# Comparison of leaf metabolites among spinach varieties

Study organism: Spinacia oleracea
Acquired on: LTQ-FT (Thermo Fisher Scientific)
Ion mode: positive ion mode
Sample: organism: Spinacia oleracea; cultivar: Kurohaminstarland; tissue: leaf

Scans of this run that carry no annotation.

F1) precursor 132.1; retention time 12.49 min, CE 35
{"mz": [86.3],
 "abundance": [100]}

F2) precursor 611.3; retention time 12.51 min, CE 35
{"mz": [195.1,196.1,366.2,367.3,368.3,370.2,397.2,398.2,399.2,436.2,437.0,438.2,448.1,449.2,450.2,577.9,579.2,593.3],
 "abundance": [13,8,10,9,7,8,37,58,81,6,7,10,17,63,100,7,37,6]}

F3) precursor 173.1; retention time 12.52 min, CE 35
{"mz": [59.3,100.1,115.3,117.3,127.3,128.4,130.3,131.2,132.1,137.1,141.0,143.2,145.3,150.4,152.4,155.2,156.3,161.4],
 "abundance": [12,6,8,17,14,8,20,18,100,5,4,5,26,6,24,47,40,11]}

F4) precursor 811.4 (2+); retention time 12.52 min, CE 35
{"mz": [666.3,680.2,681.0,722.9,727.8,736.7,737.5,788.5,793.3,794.0,995.3,1065.6,1066.4,1164.5,1165.5,1166.5,1221.7,1222.6],
 "abundance": [18,59,16,17,7,100,33,22,4,10,4,8,7,10,19,5,4,7]}

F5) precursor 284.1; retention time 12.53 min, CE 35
{"mz": [152.1],
 "abundance": [100]}

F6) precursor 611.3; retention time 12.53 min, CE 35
{"mz": [195.1,196.1,197.2,365.3,366.3,367.2,368.2,369.2,370.1,397.1,398.3,399.3,436.4,438.2,448.3,449.2,450.2,579.2],
 "abundance": [12,7,7,6,9,13,8,11,8,37,78,85,6,11,29,71,100,43]}

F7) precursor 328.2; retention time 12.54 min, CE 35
{"mz": [131.2,149.1,213.1,284.0,292.2,293.0,309.5,310.6,319.4],
 "abundance": [16,100,6,15,22,15,10,36,3]}

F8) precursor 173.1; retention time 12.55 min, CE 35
{"mz": [57.3,59.4,117.3,127.2,128.3,129.2,130.3,131.4,132.2,143.1,145.2,152.2,152.8,155.2,156.2,161.0,161.7,164.3],
 "abundance": [4,7,21,15,9,5,10,34,100,7,17,54,22,38,30,20,8,19]}

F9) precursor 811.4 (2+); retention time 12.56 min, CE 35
{"mz": [666.3,666.9,680.2,680.9,722.7,723.4,728.0,736.9,737.9,788.5,793.6,1066.5,1164.8,1165.6,1166.6,1222.5],
 "abundance": [12,5,42,15,9,4,5,100,3,20,10,5,11,12,5,7]}

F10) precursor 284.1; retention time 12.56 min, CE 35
{"mz": [152.2],
 "abundance": [100]}

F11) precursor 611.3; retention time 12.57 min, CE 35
{"mz": [195.1,196.2,236.1,237.3,366.3,367.3,370.3,397.2,398.3,399.3,436.1,437.1,438.2,448.3,449.3,450.3,579.3,594.3],
 "abundance": [12,12,8,6,10,11,9,43,70,85,6,9,10,23,79,100,39,6]}

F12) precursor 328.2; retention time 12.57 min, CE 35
{"mz": [131.2,149.1,182.1,213.2,284.0,291.1,292.7,309.7,310.3,311.0],
 "abundance": [20,100,4,7,41,4,42,10,23,20]}

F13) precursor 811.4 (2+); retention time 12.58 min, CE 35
{"mz": [666.1,680.2,680.9,723.0,728.0,736.8,737.4,788.4,793.3,793.9,995.4,1065.4,1066.5,1164.5,1165.5,1166.5,1221.6,1222.5],
 "abundance": [14,58,13,21,7,100,29,22,4,7,4,4,8,10,22,5,4,9]}

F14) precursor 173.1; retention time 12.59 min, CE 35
{"mz": [59.5,117.3,127.2,128.4,130.5,131.2,132.1,143.2,145.2,150.1,152.3,153.2,155.1,156.2,161.3,164.1],
 "abundance": [7,9,10,9,7,14,64,7,13,5,100,5,27,18,21,19]}

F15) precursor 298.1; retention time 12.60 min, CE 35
{"mz": [119.1,245.1,262.4,263.1,279.3,280.6,289.0],
 "abundance": [72,34,34,30,19,100,8]}

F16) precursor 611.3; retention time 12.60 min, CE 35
{"mz": [195.2,196.2,365.4,366.3,367.3,368.2,369.3,370.4,397.2,398.3,399.2,437.1,438.2,448.3,449.3,450.3,579.2,593.3],
 "abundance": [14,8,7,7,12,6,7,8,33,60,91,12,14,27,76,100,40,7]}

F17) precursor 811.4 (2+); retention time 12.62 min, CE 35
{"mz": [666.2,667.0,680.0,680.6,723.0,727.9,736.3,737.0,788.3,789.0,793.5,1065.4,1066.4,1164.4,1165.5,1166.5,1221.6,1222.5],
 "abundance": [15,4,27,41,14,7,21,100,19,6,11,5,7,10,17,4,5,9]}

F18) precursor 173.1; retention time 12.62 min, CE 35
{"mz": [59.4,77.2,115.1,117.2,127.1,128.3,129.3,130.4,131.5,132.2,143.0,145.3,152.4,155.1,156.2,161.1,161.7,164.2],
 "abundance": [20,5,11,16,16,9,6,13,27,100,6,34,85,70,45,20,18,28]}

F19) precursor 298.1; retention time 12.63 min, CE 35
{"mz": [119.2,245.2,261.5,262.2,262.8,278.4,279.6,280.6,289.1],
 "abundance": [76,31,6,8,52,4,19,100,4]}

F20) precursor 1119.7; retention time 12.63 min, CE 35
{"mz": [907.1],
 "abundance": [100]}

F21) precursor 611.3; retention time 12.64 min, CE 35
{"mz": [195.2,196.2,237.3,366.2,367.2,368.2,369.2,370.3,397.2,398.2,399.2,437.2,438.1,448.2,449.2,450.2,578.2,579.3],
 "abundance": [16,9,5,12,10,6,6,10,38,71,89,9,11,23,82,100,5,48]}

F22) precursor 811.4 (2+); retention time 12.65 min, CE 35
{"mz": [666.2,680.2,681.0,722.8,723.6,736.8,737.4,738.0,788.5,793.6,995.5,1065.4,1066.4,1164.5,1165.6,1166.6,1222.5,1223.6],
 "abundance": [19,45,15,19,5,100,24,5,23,11,5,4,6,7,20,7,10,4]}

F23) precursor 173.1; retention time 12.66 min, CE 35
{"mz": [58.8,59.5,114.4,115.2,117.0,127.1,128.5,130.6,131.5,132.2,145.2,150.6,152.3,155.1,156.2,158.3,161.2,164.2],
 "abundance": [3,8,3,5,6,9,6,6,15,56,21,5,100,31,19,3,34,7]}

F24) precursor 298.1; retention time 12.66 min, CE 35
{"mz": [119.2,245.1,261.7,262.4,263.1,278.8,279.6,280.7,288.8],
 "abundance": [74,31,5,16,47,4,15,100,4]}

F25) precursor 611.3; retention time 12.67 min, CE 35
{"mz": [195.0,196.1,237.3,365.2,366.2,367.2,369.2,370.3,397.2,398.3,399.2,437.2,438.2,448.2,449.2,450.2,579.3,593.2],
 "abundance": [14,9,7,8,8,15,15,8,40,70,81,9,13,22,65,100,32,8]}

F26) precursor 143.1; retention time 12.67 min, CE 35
{"mz": [97.2,102.1,115.2,122.1,125.2,131.0,133.8],
 "abundance": [6,10,3,12,100,5,4]}

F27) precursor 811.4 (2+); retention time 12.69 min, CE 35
{"mz": [666.2,680.2,680.9,722.7,723.5,727.8,736.9,737.9,788.6,793.6,794.4,1065.4,1066.4,1164.6,1165.5,1166.6,1222.6],
 "abundance": [12,40,11,12,4,4,100,4,17,7,3,3,7,8,12,5,6]}

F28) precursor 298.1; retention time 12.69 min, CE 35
{"mz": [119.2,245.1,262.4,263.2,278.2,279.3,280.5,288.8],
 "abundance": [73,37,30,34,4,14,100,6]}

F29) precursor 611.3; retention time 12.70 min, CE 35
{"mz": [195.2,196.2,197.3,237.2,366.2,367.3,369.2,370.1,397.2,398.2,399.2,437.1,438.3,448.2,449.2,450.2,579.3,593.4],
 "abundance": [12,11,6,5,9,8,7,5,27,52,98,11,9,20,70,100,45,9]}

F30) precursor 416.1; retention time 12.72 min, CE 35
{"mz": [150.1,168.2,396.2,404.1,406.9],
 "abundance": [76,100,11,5,12]}

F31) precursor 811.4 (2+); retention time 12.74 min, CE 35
{"mz": [666.2,666.9,679.8,680.4,722.9,728.1,736.7,737.5,788.5,793.3,794.0,1065.4,1066.4,1164.5,1165.5,1166.5,1222.5,1223.6],
 "abundance": [13,6,13,53,16,9,100,33,21,6,11,6,7,8,16,6,8,4]}

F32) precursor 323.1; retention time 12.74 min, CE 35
{"mz": [130.2,258.7,276.5,285.6,286.2,291.6,305.0,314.5,315.1],
 "abundance": [100,62,4,69,4,53,6,87,13]}

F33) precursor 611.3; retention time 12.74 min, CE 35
{"mz": [195.2,196.2,365.3,366.2,367.3,369.2,370.2,397.2,398.2,399.3,436.2,437.2,438.2,448.3,449.4,450.3,578.4,579.3],
 "abundance": [14,10,13,11,10,9,11,39,84,96,11,8,10,24,97,100,8,42]}

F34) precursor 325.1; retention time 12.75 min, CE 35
{"mz": [145.2,163.3,268.2,269.2],
 "abundance": [100,9,74,16]}

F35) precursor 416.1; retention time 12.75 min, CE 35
{"mz": [150.1,168.1,396.2,403.9,406.8],
 "abundance": [85,100,11,13,17]}

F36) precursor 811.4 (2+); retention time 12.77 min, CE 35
{"mz": [666.2,667.0,679.8,680.5,722.8,727.9,736.7,737.4,788.5,793.3,794.0,1065.4,1066.5,1164.6,1165.5,1166.5,1221.6,1222.6],
 "abundance": [14,5,13,64,18,7,100,38,25,8,5,4,9,8,18,7,5,9]}

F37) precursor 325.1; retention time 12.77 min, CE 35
{"mz": [145.2,163.1,268.2,269.3],
 "abundance": [100,9,44,9]}

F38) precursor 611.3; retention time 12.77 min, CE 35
{"mz": [195.2,196.2,224.2,237.3,366.3,367.3,369.2,370.2,397.3,398.2,399.2,437.1,438.2,448.2,449.3,450.3,578.3,579.2],
 "abundance": [10,7,5,6,11,12,8,11,39,75,95,9,14,18,80,100,6,46]}

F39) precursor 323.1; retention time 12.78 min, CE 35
{"mz": [130.2,258.6,262.9,276.7,285.8,291.5,292.2,304.9,314.6],
 "abundance": [100,49,4,5,54,56,3,10,91]}

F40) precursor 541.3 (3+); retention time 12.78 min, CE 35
{"mz": [491.3,497.7,509.6,525.7,679.9,736.5,737.4],
 "abundance": [10,4,7,6,4,100,3]}

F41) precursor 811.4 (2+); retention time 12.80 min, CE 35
{"mz": [666.2,666.9,680.2,681.0,722.5,723.2,736.8,737.5,788.5,793.7,995.4,1065.5,1066.5,1164.5,1165.5,1166.5,1221.7,1222.6],
 "abundance": [16,4,56,16,7,12,100,31,26,7,5,5,9,8,16,5,4,7]}

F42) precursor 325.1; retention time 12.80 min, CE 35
{"mz": [145.2,163.2,268.2,269.3],
 "abundance": [100,9,26,5]}

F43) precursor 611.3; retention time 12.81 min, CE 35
{"mz": [195.1,196.1,236.2,365.2,366.2,367.2,369.2,370.2,397.2,398.2,399.3,436.2,437.1,438.1,448.2,449.2,450.2,579.2],
 "abundance": [15,8,5,8,8,10,9,7,46,73,89,7,10,14,26,85,100,48]}

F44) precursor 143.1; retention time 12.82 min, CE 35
{"mz": [97.2,102.2,115.2,122.4,125.1],
 "abundance": [5,11,4,12,100]}

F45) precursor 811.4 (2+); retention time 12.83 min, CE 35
{"mz": [665.8,666.5,679.8,680.5,722.9,728.0,736.7,737.4,788.5,793.7,801.9,1065.5,1066.4,1164.4,1165.5,1166.7,1221.6,1222.5],
 "abundance": [5,19,13,67,19,9,100,39,27,9,5,5,10,10,24,6,4,9]}

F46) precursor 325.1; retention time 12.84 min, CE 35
{"mz": [145.2,163.2,268.2,269.2],
 "abundance": [100,10,55,14]}

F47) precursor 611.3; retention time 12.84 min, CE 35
{"mz": [195.2,196.2,366.2,367.1,369.3,370.3,397.2,398.2,399.2,436.3,437.2,438.2,448.2,449.2,450.2,578.8,579.4,594.3],
 "abundance": [14,10,8,8,8,12,34,56,70,7,13,7,14,71,100,10,36,6]}

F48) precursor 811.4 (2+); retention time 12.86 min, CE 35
{"mz": [308.2,666.2,667.0,680.2,680.9,722.8,728.0,736.3,737.0,738.0,788.5,793.5,995.4,1066.5,1164.4,1165.5,1166.5,1222.5],
 "abundance": [4,11,5,52,17,19,7,17,100,4,20,11,6,7,7,14,6,10]}

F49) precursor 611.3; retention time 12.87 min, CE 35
{"mz": [195.1,196.2,236.2,365.3,366.2,367.3,369.3,370.3,397.2,398.3,399.3,437.2,438.2,448.2,449.1,450.2,578.2,579.2],
 "abundance": [13,10,8,6,8,8,6,8,29,60,78,7,12,16,62,100,5,45]}

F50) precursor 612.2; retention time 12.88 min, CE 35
{"mz": [195.2,236.1,366.2,367.2,368.1,370.1,397.2,398.2,399.2,400.2,438.3,439.3,448.4,449.3,450.2,451.3,579.4,580.4],
 "abundance": [14,9,12,13,9,9,37,55,61,43,9,14,15,48,100,63,27,23]}

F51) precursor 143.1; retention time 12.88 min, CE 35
{"mz": [97.3,102.1,122.1,125.1,131.1],
 "abundance": [6,17,8,100,4]}

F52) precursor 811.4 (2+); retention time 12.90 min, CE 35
{"mz": [666.3,680.1,680.9,722.7,727.7,736.6,737.3,787.8,788.5,793.1,793.8,1065.4,1066.5,1164.5,1165.5,1166.6,1221.5,1222.5],
 "abundance": [18,51,14,13,4,100,23,8,15,5,6,5,5,11,14,5,6,8]}

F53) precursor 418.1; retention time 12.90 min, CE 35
{"mz": [134.3,152.2,170.2,332.2,338.1,356.2,374.1,400.2],
 "abundance": [6,13,25,29,7,46,100,55]}

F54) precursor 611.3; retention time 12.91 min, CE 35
{"mz": [195.2,196.2,236.2,366.3,367.2,368.3,369.2,397.2,398.2,399.2,436.0,437.2,438.2,448.2,449.2,450.2,578.4,579.2],
 "abundance": [13,8,5,7,8,5,8,32,57,74,6,6,10,19,63,100,7,38]}

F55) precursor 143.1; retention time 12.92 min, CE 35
{"mz": [71.3,97.2,102.3,122.1,122.8,125.1],
 "abundance": [3,4,8,4,4,100]}

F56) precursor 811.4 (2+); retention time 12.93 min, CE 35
{"mz": [666.1,680.1,680.9,722.6,723.4,727.9,736.3,737.0,788.2,788.9,793.1,1065.5,1066.5,1164.5,1165.5,1166.6,1221.5,1222.6],
 "abundance": [15,66,13,15,5,7,43,100,22,5,7,9,7,14,17,5,7,9]}

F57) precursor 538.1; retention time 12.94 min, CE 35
{"mz": [231.1,306.0,317.1,334.0,409.1,520.1],
 "abundance": [8,15,6,100,64,10]}

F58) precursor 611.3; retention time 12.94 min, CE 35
{"mz": [195.1,196.1,237.2,365.2,366.2,367.2,370.2,397.2,398.2,399.3,436.1,437.2,438.1,448.1,449.2,450.2,579.3,593.2],
 "abundance": [13,14,9,9,8,12,10,45,69,95,8,10,12,20,77,100,51,12]}

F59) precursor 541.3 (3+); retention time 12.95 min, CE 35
{"mz": [491.4,497.7,509.7,525.7,680.1,736.5],
 "abundance": [12,4,10,6,6,100]}

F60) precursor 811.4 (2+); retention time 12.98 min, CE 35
{"mz": [666.2,680.4,681.4,722.9,727.9,736.9,788.5,793.6,1066.4,1164.5,1165.5,1166.5,1221.6,1222.5],
 "abundance": [8,52,3,15,3,100,20,10,6,7,16,4,3,7]}
